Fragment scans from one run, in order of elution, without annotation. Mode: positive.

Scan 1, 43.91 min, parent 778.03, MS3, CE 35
756.975 100
635.101 80
758.239 14
668.358 7
659.119 4

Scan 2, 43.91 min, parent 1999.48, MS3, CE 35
1968.974 100
1989.033 67
1926.819 19
1884.889 16
1977.828 12
1957.294 11
1991.023 10
1980.803 9
1967.112 9
1955.307 8

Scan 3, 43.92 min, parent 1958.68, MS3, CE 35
1885.763 100
1941.000 88
1905.114 52
1939.677 49
1901.849 34
1921.053 26
1909.375 13
1934.247 12
1925.397 11
1942.699 11

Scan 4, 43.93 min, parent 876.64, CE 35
762.139 100
754.154 86
786.444 67
757.111 39
803.419 38
834.852 37
829.576 37
670.784 33
800.324 32
782.922 30

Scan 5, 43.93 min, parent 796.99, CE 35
778.059 100
753.789 57
761.956 52
781.004 28
757.168 26
775.480 25
782.906 21
711.430 16
670.138 14
730.589 12

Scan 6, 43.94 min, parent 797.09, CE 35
778.058 100
753.688 52
762.210 43
766.517 29
775.517 22
730.634 20
780.548 15
783.054 13
781.231 12
756.861 10

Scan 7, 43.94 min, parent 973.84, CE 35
942.088 100
914.202 62
893.396 40
913.187 27
802.525 22
934.392 21
917.315 19
948.252 19
860.688 17
804.970 15

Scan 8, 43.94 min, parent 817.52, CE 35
786.409 100
803.709 43
756.783 42
753.155 37
797.548 35
737.108 29
753.833 28
752.266 27
767.307 27
736.477 26

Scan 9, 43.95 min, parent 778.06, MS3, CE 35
752.913 100
757.051 78
757.744 77
754.045 62
681.396 21
626.330 18
298.586 17
468.131 12
731.800 11
338.465 10

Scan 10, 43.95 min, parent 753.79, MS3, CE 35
711.561 100
702.200 47
712.202 16

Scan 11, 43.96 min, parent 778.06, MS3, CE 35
757.024 100
730.268 45
690.315 26
711.771 19
521.724 17
505.061 12
748.638 11
474.455 8
758.955 7
608.163 3

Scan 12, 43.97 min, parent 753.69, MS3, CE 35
730.510 100
733.824 75
726.921 44
387.735 34
731.356 26
717.441 15

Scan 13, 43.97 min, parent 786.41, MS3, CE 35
753.613 100
754.409 56
317.318 46

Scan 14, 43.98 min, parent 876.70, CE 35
829.611 100
762.078 73
802.861 54
805.638 46
859.670 41
786.667 38
861.006 32
753.998 28
846.453 23
830.379 21

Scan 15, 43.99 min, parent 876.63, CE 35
829.596 100
762.085 46
835.539 43
786.767 36
809.988 34
707.949 24
830.461 23
825.789 20
757.593 19
771.991 18

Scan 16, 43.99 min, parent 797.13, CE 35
753.928 100
778.298 81
762.155 72
780.838 28
757.188 22
766.563 21
782.823 19
730.337 18
775.759 13
777.096 10

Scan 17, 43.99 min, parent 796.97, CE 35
780.643 100
761.960 72
753.781 46
778.132 45
757.251 41
756.571 19
775.541 18
730.138 18
752.971 18
773.228 16

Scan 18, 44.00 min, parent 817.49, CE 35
753.784 100
786.408 91
736.671 76
803.111 74
803.931 45
685.209 39
770.730 34
730.261 33
769.837 33
783.004 31

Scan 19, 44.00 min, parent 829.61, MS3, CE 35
762.073 100
799.484 26
537.579 23
487.792 12
455.489 9
751.591 7

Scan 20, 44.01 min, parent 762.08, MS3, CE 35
729.479 100
656.706 74
740.657 39
688.743 38
635.573 31
532.376 6

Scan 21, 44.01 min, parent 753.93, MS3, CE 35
730.605 100
727.696 55
708.011 39
731.317 28
552.077 21
674.431 10
705.838 8
737.121 7
599.140 7
609.529 6

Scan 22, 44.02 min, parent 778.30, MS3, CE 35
754.179 100
690.396 96
757.071 93
635.323 58
707.572 36
755.153 21
730.795 14
762.252 14
648.243 10
708.384 8

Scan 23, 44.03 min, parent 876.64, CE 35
829.528 100
762.079 62
753.609 27
802.777 25
859.639 24
838.846 23
754.670 21
786.134 21
831.018 20
750.858 19

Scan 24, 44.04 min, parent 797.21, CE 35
778.136 100
753.783 90
762.190 65
775.743 30
756.966 18
757.692 18
711.440 15
780.528 15
670.318 15
771.917 13

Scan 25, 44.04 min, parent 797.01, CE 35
753.867 100
778.071 87
762.212 67
757.277 23
730.546 17
775.634 17
782.423 14
783.192 14
733.681 9
747.548 9

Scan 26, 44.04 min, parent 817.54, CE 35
755.093 100
771.216 90
771.846 76
792.289 72
705.372 63
806.967 62
799.568 57
759.911 54
737.492 51
752.653 49

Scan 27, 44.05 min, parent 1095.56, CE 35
1073.325 100
944.736 76
935.176 59
1076.584 52
829.864 46
968.078 41
898.318 39
965.946 30
501.248 28
936.089 28

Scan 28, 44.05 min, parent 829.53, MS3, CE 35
761.972 100
288.402 6

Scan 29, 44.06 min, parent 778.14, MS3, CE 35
753.730 100
756.904 98
708.171 64
701.886 51
730.214 35
748.642 33
455.640 26
559.690 26
315.654 22
754.901 21

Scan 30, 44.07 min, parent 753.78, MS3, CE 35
730.430 100
704.199 32
676.829 31
707.665 21
711.564 16
728.895 12
731.291 10
690.444 6

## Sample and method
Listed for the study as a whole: food metagenome, blank sample
Acquired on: LTQ-FT (Thermo Fisher Scientific)
Run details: food: Liquid milk; organism: food metagenome
Title: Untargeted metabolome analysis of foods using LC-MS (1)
